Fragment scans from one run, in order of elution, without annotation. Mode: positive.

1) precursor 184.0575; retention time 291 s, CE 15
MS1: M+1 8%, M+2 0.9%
Ion at 101.951, int. 381
Ion at 102.955, int. 357
Ion at 114.047, int. 1000
Ion at 129.069, int. 357
Ion at 145.100, int. 548
Ion at 149.910, int. 546
Ion at 152.064, int. 857
Ion at 156.086, int. 405
Ion at 167.085, int. 355

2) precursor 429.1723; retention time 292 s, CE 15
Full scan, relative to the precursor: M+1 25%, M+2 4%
Ion at 123.014, int. 305
Ion at 131.998, int. 112
Ion at 152.986, int. 164
Ion at 155.136, int. 156
Ion at 168.836, int. 112
Ion at 191.072, int. 177
Ion at 191.076, int. 255
Ion at 218.032, int. 107
Ion at 253.141, int. 1000
Ion at 260.302, int. 123
Ion at 265.114, int. 112
Ion at 275.821, int. 151
Ion at 281.103, int. 101
Ion at 298.143, int. 156
Ion at 325.097, int. 170
Ion at 340.378, int. 101
Ion at 358.802, int. 112
Ion at 388.015, int. 112
Ion at 391.130, int. 197
Ion at 392.867, int. 247
Ion at 403.704, int. 137
Ion at 421.514, int. 129

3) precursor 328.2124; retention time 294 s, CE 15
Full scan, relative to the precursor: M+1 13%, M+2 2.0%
Ion at 107.075, int. 118
Ion at 107.086, int. 206
Ion at 108.089, int. 155
Ion at 128.874, int. 122
Ion at 128.892, int. 96
Ion at 161.059, int. 122
Ion at 166.059, int. 217
Ion at 177.074, int. 77
Ion at 184.073, int. 81
Ion at 185.026, int. 129
Ion at 194.876, int. 85
Ion at 209.874, int. 1000
Ion at 213.132, int. 99
Ion at 227.884, int. 379
Ion at 229.870, int. 133
Ion at 230.879, int. 77
Ion at 233.833, int. 88
Ion at 249.847, int. 111
Ion at 267.129, int. 88
Ion at 268.180, int. 114
Ion at 272.210, int. 122
Ion at 328.210, int. 258

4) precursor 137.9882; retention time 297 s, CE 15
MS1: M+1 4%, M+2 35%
Ion at 105.962, int. 261
Ion at 114.785, int. 1000
Ion at 126.114, int. 246
Ion at 135.633, int. 338

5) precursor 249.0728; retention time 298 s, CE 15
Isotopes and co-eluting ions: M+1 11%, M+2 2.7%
Ion at 116.934, int. 70
Ion at 120.086, int. 91
Ion at 129.909, int. 77
Ion at 132.906, int. 595
Ion at 143.080, int. 279
Ion at 147.911, int. 70
Ion at 149.908, int. 1000
Ion at 150.915, int. 257
Ion at 151.894, int. 81
Ion at 151.915, int. 128
Ion at 167.918, int. 825
Ion at 168.919, int. 110
Ion at 171.083, int. 132
Ion at 173.928, int. 103
Ion at 178.909, int. 77
Ion at 185.925, int. 103
Ion at 187.020, int. 73
Ion at 190.932, int. 169
Ion at 203.110, int. 84
Ion at 225.862, int. 73
Ion at 225.991, int. 77
Ion at 249.075, int. 114

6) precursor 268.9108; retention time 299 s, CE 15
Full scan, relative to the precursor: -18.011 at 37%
Ion at 105.071, int. 257
Ion at 130.049, int. 257
Ion at 132.903, int. 353
Ion at 134.072, int. 626
Ion at 135.100, int. 674
Ion at 149.906, int. 353
Ion at 157.034, int. 337
Ion at 162.058, int. 401
Ion at 165.070, int. 273
Ion at 168.931, int. 321
Ion at 174.909, int. 530
Ion at 178.908, int. 465
Ion at 187.090, int. 433
Ion at 189.068, int. 316
Ion at 189.074, int. 1000
Ion at 190.064, int. 305
Ion at 192.912, int. 301
Ion at 211.089, int. 305
Ion at 227.066, int. 241
Ion at 230.052, int. 385
Ion at 256.150, int. 272

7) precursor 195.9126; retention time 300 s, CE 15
Ion at 101.012, int. 313
Ion at 102.133, int. 299
Ion at 107.085, int. 268
Ion at 111.082, int. 388
Ion at 112.966, int. 403
Ion at 118.925, int. 478
Ion at 122.022, int. 612
Ion at 125.131, int. 343
Ion at 131.126, int. 627
Ion at 135.011, int. 284
Ion at 135.939, int. 1000
Ion at 136.930, int. 239
Ion at 144.919, int. 209
Ion at 156.028, int. 522
Ion at 159.105, int. 253
Ion at 163.080, int. 552
Ion at 165.920, int. 299
Ion at 174.020, int. 911
Ion at 174.089, int. 343
Ion at 182.071, int. 388
Ion at 192.115, int. 537

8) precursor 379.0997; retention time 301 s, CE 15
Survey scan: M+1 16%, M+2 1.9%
Ion at 135.078, int. 565
Ion at 157.102, int. 957
Ion at 161.106, int. 413
Ion at 168.088, int. 652
Ion at 171.082, int. 696
Ion at 189.087, int. 761
Ion at 202.133, int. 609
Ion at 215.144, int. 435
Ion at 222.981, int. 457
Ion at 223.980, int. 739
Ion at 243.151, int. 478
Ion at 248.827, int. 522
Ion at 256.836, int. 435
Ion at 268.221, int. 1000
Ion at 273.218, int. 739
Ion at 291.098, int. 457
Ion at 291.173, int. 500
Ion at 292.982, int. 761
Ion at 295.194, int. 783
Ion at 298.030, int. 913
Ion at 300.090, int. 522
Ion at 303.789, int. 478

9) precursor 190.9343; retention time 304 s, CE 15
Ion at 107.047, int. 327
Ion at 135.042, int. 385
Ion at 139.057, int. 365
Ion at 145.064, int. 711
Ion at 165.045, int. 385
Ion at 165.067, int. 1000

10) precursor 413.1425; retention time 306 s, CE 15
Ion at 107.089, int. 518
Ion at 109.032, int. 500
Ion at 110.079, int. 718
Ion at 135.005, int. 587
Ion at 144.994, int. 522
Ion at 147.037, int. 628
Ion at 161.127, int. 500
Ion at 169.116, int. 892
Ion at 170.825, int. 544
Ion at 189.871, int. 652
Ion at 207.076, int. 500
Ion at 217.065, int. 500
Ion at 237.165, int. 587
Ion at 238.113, int. 1000
Ion at 239.205, int. 587
Ion at 257.119, int. 522
Ion at 267.987, int. 565
Ion at 272.970, int. 913
Ion at 279.054, int. 892
Ion at 330.800, int. 565
Ion at 335.079, int. 609
Ion at 339.831, int. 652

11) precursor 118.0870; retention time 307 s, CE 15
Ion at 102.983, int. 1000
Ion at 103.034, int. 990

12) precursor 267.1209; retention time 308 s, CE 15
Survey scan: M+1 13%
Ion at 107.893, int. 400
Ion at 115.057, int. 282
Ion at 121.862, int. 306
Ion at 140.181, int. 365
Ion at 146.006, int. 294
Ion at 149.910, int. 282
Ion at 151.932, int. 282
Ion at 156.890, int. 529
Ion at 158.137, int. 471
Ion at 162.843, int. 835
Ion at 184.109, int. 1000
Ion at 184.883, int. 812
Ion at 222.869, int. 376
Ion at 228.849, int. 565
Ion at 232.015, int. 506
Ion at 239.287, int. 376
Ion at 248.275, int. 376
Ion at 249.186, int. 529
Ion at 250.013, int. 435
Ion at 256.133, int. 341
Ion at 257.043, int. 518
Ion at 258.929, int. 588

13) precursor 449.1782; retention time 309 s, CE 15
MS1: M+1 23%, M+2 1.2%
Ion at 102.120, int. 43
Ion at 113.022, int. 47
Ion at 123.043, int. 72
Ion at 138.096, int. 42
Ion at 149.062, int. 36
Ion at 149.080, int. 44
Ion at 155.861, int. 109
Ion at 249.077, int. 36
Ion at 268.872, int. 54
Ion at 276.160, int. 311
Ion at 276.757, int. 93
Ion at 277.162, int. 47
Ion at 277.177, int. 46
Ion at 304.795, int. 46
Ion at 308.147, int. 36
Ion at 329.720, int. 37
Ion at 341.006, int. 42
Ion at 366.718, int. 54
Ion at 392.472, int. 53
Ion at 402.375, int. 40
Ion at 449.173, int. 1000
Ion at 449.182, int. 828

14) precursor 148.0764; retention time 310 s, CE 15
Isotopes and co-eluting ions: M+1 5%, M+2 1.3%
Ion at 123.240, int. 571
Ion at 132.078, int. 1000
Ion at 133.056, int. 548
Ion at 145.715, int. 619

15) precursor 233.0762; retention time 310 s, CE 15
Ion at 107.021, int. 225
Ion at 132.904, int. 1000
Ion at 132.921, int. 157
Ion at 132.951, int. 186
Ion at 133.906, int. 225
Ion at 133.917, int. 186
Ion at 146.103, int. 206
Ion at 148.075, int. 255
Ion at 148.086, int. 177
Ion at 149.903, int. 258
Ion at 149.910, int. 519
Ion at 150.915, int. 971
Ion at 150.967, int. 255
Ion at 154.930, int. 167
Ion at 162.138, int. 225
Ion at 167.914, int. 676
Ion at 170.922, int. 157
Ion at 187.008, int. 216
Ion at 190.083, int. 294
Ion at 191.940, int. 314
Ion at 195.912, int. 274
Ion at 228.065, int. 245

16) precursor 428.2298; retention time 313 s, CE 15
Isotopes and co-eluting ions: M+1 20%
Ion at 213.097, int. 106
Ion at 229.255, int. 114
Ion at 230.036, int. 197
Ion at 236.958, int. 177
Ion at 246.737, int. 146
Ion at 247.082, int. 173
Ion at 255.134, int. 126
Ion at 257.160, int. 173
Ion at 289.140, int. 110
Ion at 306.369, int. 114
Ion at 309.806, int. 130
Ion at 332.205, int. 130
Ion at 333.831, int. 165
Ion at 367.119, int. 169
Ion at 374.776, int. 138
Ion at 376.956, int. 126
Ion at 395.744, int. 213
Ion at 397.286, int. 114
Ion at 399.106, int. 126
Ion at 401.493, int. 142
Ion at 411.235, int. 177
Ion at 428.229, int. 1000

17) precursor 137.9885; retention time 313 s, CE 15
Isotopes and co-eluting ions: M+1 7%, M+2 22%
Ion at 118.052, int. 1000

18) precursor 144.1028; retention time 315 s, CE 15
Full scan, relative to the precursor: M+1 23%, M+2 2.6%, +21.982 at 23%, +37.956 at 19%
Ion at 103.055, int. 636
Ion at 118.064, int. 1000
Ion at 130.069, int. 697

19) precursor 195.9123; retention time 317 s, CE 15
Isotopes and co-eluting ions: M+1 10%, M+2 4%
Ion at 104.959, int. 383
Ion at 106.066, int. 280
Ion at 113.966, int. 206
Ion at 115.962, int. 382
Ion at 117.935, int. 1000
Ion at 120.071, int. 339
Ion at 121.064, int. 604
Ion at 140.109, int. 221
Ion at 164.020, int. 221
Ion at 166.068, int. 604
Ion at 167.025, int. 280
Ion at 169.076, int. 397

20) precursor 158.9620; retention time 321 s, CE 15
Ion at 115.055, int. 1000
Ion at 133.089, int. 805

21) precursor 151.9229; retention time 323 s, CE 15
Ion at 113.966, int. 1000
Ion at 118.175, int. 482
Ion at 129.074, int. 598

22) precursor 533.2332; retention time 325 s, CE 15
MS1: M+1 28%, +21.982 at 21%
Ion at 131.088, int. 94
Ion at 171.080, int. 83
Ion at 212.172, int. 83
Ion at 212.889, int. 119
Ion at 236.114, int. 155
Ion at 277.917, int. 101
Ion at 301.010, int. 83
Ion at 307.104, int. 87
Ion at 326.764, int. 97
Ion at 357.205, int. 1000
Ion at 360.135, int. 126
Ion at 364.736, int. 119
Ion at 448.011, int. 134
Ion at 451.279, int. 90
Ion at 457.978, int. 108
Ion at 464.789, int. 108
Ion at 469.850, int. 94
Ion at 470.983, int. 112
Ion at 488.749, int. 105
Ion at 521.867, int. 108
Ion at 529.933, int. 126
Ion at 533.237, int. 339

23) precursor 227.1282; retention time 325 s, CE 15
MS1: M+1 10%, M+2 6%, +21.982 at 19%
Ion at 115.134, int. 304
Ion at 117.070, int. 391
Ion at 132.905, int. 891
Ion at 142.087, int. 542
Ion at 142.091, int. 371
Ion at 143.086, int. 326
Ion at 149.904, int. 587
Ion at 158.069, int. 413
Ion at 159.996, int. 761
Ion at 170.066, int. 1000
Ion at 184.073, int. 428
Ion at 185.932, int. 413
Ion at 186.182, int. 348
Ion at 187.074, int. 714
Ion at 189.871, int. 435
Ion at 190.930, int. 326

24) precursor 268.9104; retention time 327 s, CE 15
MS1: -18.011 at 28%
Ion at 105.072, int. 546
Ion at 116.910, int. 315
Ion at 118.033, int. 396
Ion at 127.057, int. 264
Ion at 133.064, int. 863
Ion at 146.108, int. 304
Ion at 147.937, int. 274
Ion at 151.104, int. 264
Ion at 152.062, int. 223
Ion at 154.070, int. 244
Ion at 157.023, int. 376
Ion at 157.876, int. 254
Ion at 168.091, int. 244
Ion at 175.071, int. 360
Ion at 175.077, int. 1000
Ion at 178.086, int. 274
Ion at 192.870, int. 254
Ion at 198.070, int. 325
Ion at 227.069, int. 234
Ion at 227.106, int. 304
Ion at 244.135, int. 325
Ion at 252.106, int. 274

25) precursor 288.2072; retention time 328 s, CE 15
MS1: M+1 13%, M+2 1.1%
Ion at 104.042, int. 500
Ion at 125.097, int. 563
Ion at 128.062, int. 498
Ion at 145.106, int. 542
Ion at 152.064, int. 500
Ion at 166.112, int. 542
Ion at 166.935, int. 917
Ion at 179.951, int. 750
Ion at 191.924, int. 500
Ion at 208.001, int. 667
Ion at 208.081, int. 1000
Ion at 209.937, int. 688
Ion at 218.197, int. 1000
Ion at 220.015, int. 583
Ion at 228.873, int. 625
Ion at 232.074, int. 604
Ion at 240.173, int. 542
Ion at 248.053, int. 646
Ion at 248.828, int. 688
Ion at 266.739, int. 750
Ion at 268.288, int. 771
Ion at 285.155, int. 625

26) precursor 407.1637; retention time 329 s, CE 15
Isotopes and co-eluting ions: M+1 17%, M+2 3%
Ion at 105.070, int. 649
Ion at 107.100, int. 772
Ion at 111.017, int. 895
Ion at 144.060, int. 722
Ion at 151.104, int. 737
Ion at 169.100, int. 684
Ion at 171.858, int. 702
Ion at 175.990, int. 562
Ion at 184.064, int. 351
Ion at 199.154, int. 387
Ion at 231.139, int. 1000
Ion at 233.020, int. 530
Ion at 233.027, int. 569
Ion at 233.109, int. 663
Ion at 235.042, int. 1000
Ion at 244.020, int. 386
Ion at 271.800, int. 579
Ion at 283.854, int. 386
Ion at 304.881, int. 368
Ion at 311.077, int. 386
Ion at 335.686, int. 386
Ion at 407.168, int. 526

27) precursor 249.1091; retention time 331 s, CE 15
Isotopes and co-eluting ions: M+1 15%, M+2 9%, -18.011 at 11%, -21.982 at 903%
Ion at 100.035, int. 111
Ion at 132.903, int. 832
Ion at 138.964, int. 76
Ion at 147.081, int. 97
Ion at 149.907, int. 1000
Ion at 150.911, int. 163
Ion at 150.915, int. 93
Ion at 151.920, int. 97
Ion at 152.906, int. 184
Ion at 156.045, int. 72
Ion at 161.908, int. 126
Ion at 167.918, int. 817
Ion at 168.923, int. 197
Ion at 169.933, int. 101
Ion at 176.121, int. 79
Ion at 185.928, int. 104
Ion at 189.943, int. 115
Ion at 190.934, int. 230
Ion at 191.942, int. 115
Ion at 201.068, int. 79
Ion at 213.111, int. 94
Ion at 233.122, int. 130

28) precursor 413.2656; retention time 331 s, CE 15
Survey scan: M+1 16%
Ion at 109.981, int. 284
Ion at 112.993, int. 254
Ion at 154.088, int. 269
Ion at 159.980, int. 387
Ion at 204.196, int. 209
Ion at 209.030, int. 313
Ion at 210.881, int. 418
Ion at 227.983, int. 284
Ion at 242.863, int. 253
Ion at 248.832, int. 313
Ion at 249.834, int. 1000
Ion at 249.854, int. 492
Ion at 251.834, int. 224
Ion at 258.019, int. 299
Ion at 266.840, int. 312
Ion at 279.124, int. 328
Ion at 338.082, int. 299
Ion at 339.836, int. 403
Ion at 353.159, int. 224
Ion at 397.138, int. 224
Ion at 413.261, int. 224

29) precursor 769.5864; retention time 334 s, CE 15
Ion at 167.047, int. 229
Ion at 234.122, int. 257
Ion at 242.155, int. 234
Ion at 346.997, int. 187
Ion at 359.160, int. 201
Ion at 367.075, int. 182
Ion at 375.302, int. 145
Ion at 389.731, int. 150
Ion at 393.981, int. 192
Ion at 395.461, int. 140
Ion at 515.280, int. 154
Ion at 539.315, int. 140
Ion at 587.535, int. 210
Ion at 684.820, int. 164
Ion at 697.311, int. 224
Ion at 699.532, int. 187
Ion at 727.425, int. 243
Ion at 741.221, int. 135
Ion at 753.009, int. 168
Ion at 760.978, int. 453
Ion at 766.173, int. 140
Ion at 769.580, int. 1000

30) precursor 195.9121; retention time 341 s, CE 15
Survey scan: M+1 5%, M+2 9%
Ion at 103.055, int. 811
Ion at 107.014, int. 811
Ion at 108.051, int. 541
Ion at 109.045, int. 622
Ion at 113.968, int. 672
Ion at 118.080, int. 487
Ion at 122.951, int. 811
Ion at 135.914, int. 378
Ion at 138.967, int. 647
Ion at 142.958, int. 703
Ion at 143.044, int. 558
Ion at 144.114, int. 703
Ion at 157.030, int. 892
Ion at 157.065, int. 1000
Ion at 163.887, int. 432
Ion at 166.934, int. 567
Ion at 171.029, int. 595
Ion at 190.966, int. 406

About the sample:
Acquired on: Waters SYNAPT G2-S
